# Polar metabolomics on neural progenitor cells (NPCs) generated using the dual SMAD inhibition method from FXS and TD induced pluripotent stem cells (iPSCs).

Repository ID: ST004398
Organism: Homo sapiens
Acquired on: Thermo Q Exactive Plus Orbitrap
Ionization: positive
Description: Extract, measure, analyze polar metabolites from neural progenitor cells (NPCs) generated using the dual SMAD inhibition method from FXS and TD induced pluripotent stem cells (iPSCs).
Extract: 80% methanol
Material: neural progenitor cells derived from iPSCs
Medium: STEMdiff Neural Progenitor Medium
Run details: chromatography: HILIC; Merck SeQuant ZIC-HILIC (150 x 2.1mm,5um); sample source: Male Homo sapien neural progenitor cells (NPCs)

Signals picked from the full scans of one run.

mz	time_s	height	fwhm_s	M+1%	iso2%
194.084	560	2.4e5	34	-	-
277.139	560	2.2e5	10	-	-
658.556	560	2.0e5	6	-	-
728.083	560	1.6e5	7	-	-
647.565	560	1.5e5	6	-	-
104.110	560	1.5e5	14	-	-
576.073	560	1.5e5	6	-	-
587.067	560	1.5e5	7	-	-
187.071	560	1.4e5	14	-	-
718.075	560	1.3e5	7	-	-
232.140	560	1.0e5	11	-	-
161.993	560	8.8e4	13	-	-
148.076	560	8.6e4	18	-	-
284.042	560	8.3e4	10	-	-
142.042	560	6.2e4	7	-	-
144.102	560	6.0e4	18	-	-
516.426	560	5.8e4	18	-	-
137.046	560	5.4e4	6	-	-
169.086	560	5.2e4	28	-	-
706.102	561	5.5e5	9	-	-
847.121	561	3.0e5	7	-	-
776.612	561	1.4e5	6	-	-
598.035	561	7.7e4	7	-	-
408.272	561	7.6e4	24	-	-
176.143	561	5.9e4	189	-	-
168.138	561	5.5e4	16	-	-
469.106	562	3.1e5	9	-	-
730.048	562	2.6e5	10	-	-
804.079	562	1.6e5	6	-	-
532.187	562	1.4e5	9	-	-
611.010	562	1.1e5	7	-	-
492.008	562	1.0e5	11	-	-
729.066	562	8.5e4	6	-	-
527.525	562	8.1e4	6	-	-
544.011	562	7.8e4	7	-	-
85.040	562	5.7e4	23	-	-
157.170	562	5.6e4	20	-	-
422.978	564	3.3e5	13	-	-
143.024	564	1.9e5	11	-	-
168.042	564	1.2e5	10	-	-
212.212	564	5.8e4	30	-	-
109.065	564	5.4e4	10	-	-
142.032	565	3.2e5	11	-	-
310.087	565	3.0e5	68	-	-
687.006	565	2.9e5	7	-	-
142.021	565	2.8e5	13	-	-
299.970	565	2.7e5	9	-	-
142.036	565	6.5e4	10	-	-
142.016	565	6.2e4	9	-	-
165.091	565	5.7e4	33	-	-
142.013	565	4.8e4	11	-	-
203.007	567	4.5e5	20	-	-
567.969	567	1.6e5	6	-	-
221.077	567	1.5e5	14	-	-
783.897	567	1.2e5	7	-	-
142.044	567	1.1e5	9	-	-
643.964	567	1.1e5	9	-	-
500.969	567	1.1e5	9	-	-
176.055	567	1.0e5	10	-	-
270.315	567	6.7e4	23	-	-
233.059	567	5.9e4	23	-	-
103.087	567	5.7e4	16	-	-
348.070	567	5.2e4	7	-	-
126.092	567	5.2e4	14	-	-
106.087	567	4.7e4	30	-	-
379.936	568	4.9e5	17	-	-
138.055	568	4.2e5	16	-	-
106.050	568	3.3e5	20	-	-
146.980	568	1.6e5	24	-	-
740.855	568	1.2e5	7	-	-
310.096	568	1.2e5	68	-	-
642.878	568	1.1e5	10	-	-
178.071	568	8.5e4	11	-	-
238.180	568	7.6e4	47	-	-
137.065	568	6.9e4	17	-	-
97.029	568	6.7e4	10	-	-
205.004	568	6.2e4	17	-	-
251.070	568	5.0e4	20	-	-
140.011	570	3.9e5	11	-	-
357.934	570	3.3e5	26	-	-
524.927	570	1.9e5	11	-	-
161.096	570	1.8e5	246	-	-
311.164	570	1.5e5	44	30	-
457.926	570	1.4e5	14	-	-
248.076	570	1.2e5	24	-	-
269.099	570	1.1e5	65	-	-
400.976	570	9.7e4	11	-	-
562.912	570	7.9e4	7	-	-
414.884	571	2.9e5	26	-	-
300.983	571	2.3e5	14	-	-
263.124	571	1.9e5	10	-	-
519.870	571	1.8e5	11	-	-
679.802	571	9.7e4	9	-	-
621.818	571	7.1e4	14	-	-
159.077	571	6.3e4	14	-	-
304.079	571	6.0e4	11	-	-
136.112	571	5.8e4	31	-	-
122.060	571	5.6e4	11	-	-
193.108	571	4.6e4	18	-	-
481.885	572	4.1e5	16	-	-
433.887	572	3.5e5	11	-	-
599.836	572	3.2e5	11	-	-
556.794	572	1.7e5	11	-	-
248.088	572	1.2e5	13	-	-
402.056	572	1.1e5	13	-	-
373.911	572	8.9e4	24	-	-
176.962	572	6.8e4	21	-	-
129.055	572	6.4e4	37	-	-
395.877	572	5.8e4	7	-	-
503.867	572	5.0e4	13	-	-
152.107	572	4.5e4	7	-	-
132.102	574	5.4e5	30	-	-
144.982	574	3.4e5	33	-	-
573.820	574	1.3e5	10	-	-
288.084	574	1.2e5	9	-	-
353.921	574	1.1e5	17	-	-
636.760	574	9.0e4	9	-	-
653.786	574	8.0e4	6	-	-
269.106	574	7.9e4	16	-	-
252.063	574	7.8e4	7	-	-
239.070	574	7.4e4	10	-	-
164.093	574	6.7e4	209	-	-
165.077	574	6.2e4	10	-	-
170.093	574	6.1e4	47	-	-
169.097	574	4.4e4	20	-	-
389.345	574	4.1e4	17	-	-
335.074	575	5.8e5	10	10	-
109.029	575	3.4e5	13	-	-
209.059	575	2.4e5	14	-	-
476.827	575	1.3e5	20	-	-
658.742	575	1.1e5	13	-	-
290.146	575	9.0e4	11	-	-
454.816	575	6.5e4	9	-	-
149.064	575	6.1e4	17	-	-
438.842	577	6.0e5	17	-	-
283.019	577	1.7e5	17	-	-
461.919	577	1.1e5	18	-	-
305.109	577	6.3e4	9	-	-
142.061	577	6.0e4	11	-	-
153.066	577	4.8e4	20	-	-
99.044	577	4.4e4	11	-	-
396.861	578	1.1e5	21	-	-
578.776	578	1.1e5	16	-	-
430.862	578	9.8e4	24	-	-
654.770	578	8.7e4	16	-	-
227.201	578	6.8e4	21	-	-
168.123	578	6.0e4	23	-	-
99.067	578	5.5e4	54	-	-
308.109	578	5.4e4	11	-	-
174.149	578	5.2e4	17	-	-
236.164	578	4.1e4	10	-	-
638.928	579	2.5e5	11	-	-
376.971	579	2.3e5	14	-	-
224.073	579	1.0e5	13	-	-
681.970	579	9.7e4	10	-	-
378.966	579	9.4e4	16	-	-
171.005	579	7.0e4	11	-	-
186.112	579	6.6e4	26	-	-
101.035	579	6.4e4	24	-	-
482.997	579	6.3e4	9	-	-
420.013	579	6.1e4	10	-	-
181.122	579	6.0e4	27	-	-
660.909	579	5.8e4	9	-	-
114.128	579	4.8e4	11	-	-
267.064	581	4.0e5	13	-	-
320.021	581	2.9e5	14	-	-
278.994	581	2.8e5	16	-	-
120.081	581	1.3e5	144	-	-
280.990	581	1.3e5	13	-	-
401.918	581	9.1e4	16	-	-
304.162	581	7.3e4	20	-	-
474.948	581	6.9e4	11	-	-
440.998	581	6.0e4	7	-	-
90.018	581	5.4e4	20	-	-
322.016	582	1.2e5	13	-	-
261.030	582	9.4e4	10	-	-
341.054	582	8.8e4	9	-	-
448.290	582	5.9e4	10	-	-
186.197	582	5.8e4	16	-	-
212.085	582	5.7e4	11	-	-
214.253	582	5.3e4	17	-	-
389.132	584	4.4e5	11	19	-
243.026	584	2.4e5	18	-	-
306.095	584	2.2e5	17	-	-
460.824	584	8.3e4	17	-	-
160.043	584	7.0e4	16	-	-
132.115	584	4.8e4	17	-	-
112.051	585	3.7e5	13	-	-
256.928	585	3.2e5	27	-	-
346.041	585	2.2e5	9	-	-
278.910	585	1.4e5	13	-	-
261.037	585	1.2e5	20	-	-
469.050	585	9.2e4	9	-	-
588.087	585	8.3e4	7	-	-
316.895	585	7.6e4	13	-	-
262.139	585	7.5e4	17	-	-
191.093	585	5.1e4	17	-	-
185.117	585	5.0e4	13	-	-
251.185	585	4.7e4	9	-	-
310.113	587	2.7e5	11	-	-
